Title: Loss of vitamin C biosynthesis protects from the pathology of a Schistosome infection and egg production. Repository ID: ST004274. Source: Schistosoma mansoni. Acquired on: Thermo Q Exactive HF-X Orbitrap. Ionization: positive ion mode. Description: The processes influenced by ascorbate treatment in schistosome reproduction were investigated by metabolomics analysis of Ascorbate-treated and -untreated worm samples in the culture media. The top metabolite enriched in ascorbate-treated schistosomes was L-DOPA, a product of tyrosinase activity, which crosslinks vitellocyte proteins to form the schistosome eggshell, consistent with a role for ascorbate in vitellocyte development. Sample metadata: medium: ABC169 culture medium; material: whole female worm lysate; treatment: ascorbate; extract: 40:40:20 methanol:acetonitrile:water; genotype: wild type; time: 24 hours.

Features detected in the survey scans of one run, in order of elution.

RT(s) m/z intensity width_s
144 189.113 1.5e5 12
145 123.058 7.2e5 9
145 119.092 3.0e5 9
145 98.096 2.3e5 17
145 114.066 1.9e5 18
145 146.117 1.9e5 12
145 145.014 1.8e5 15
145 228.196 1.4e5 8
146 638.307 2.2e5 17
146 203.995 1.3e5 8
148 746.604 1.3e6 56
148 540.424 2.6e5 16
148 144.138 1.8e5 16
148 719.576 1.7e5 24
148 143.118 1.3e5 8
149 735.571 6.5e5 37
149 292.263 3.8e5 24
149 96.044 3.5e5 18
149 707.540 3.2e5 17
149 118.066 2.7e5 10
149 72.081 1.8e5 16
150 171.149 1.3e6 27
150 176.128 4.6e5 24
150 81.988 2.2e5 22
150 388.195 1.5e5 7
150 149.074 1.1e5 10
151 166.097 4.0e5 17
151 747.571 3.3e5 43
151 105.954 2.4e5 37
151 204.101 2.4e5 12
151 770.565 2.2e5 19
151 294.144 2.2e5 8
151 720.587 1.8e5 18
151 482.403 1.5e5 12
152 724.525 6.3e5 40
152 414.320 2.8e5 26
152 256.299 1.8e5 8
152 84.507 1.3e5 10
153 130.086 2.5e6 15
153 200.200 1.3e6 27
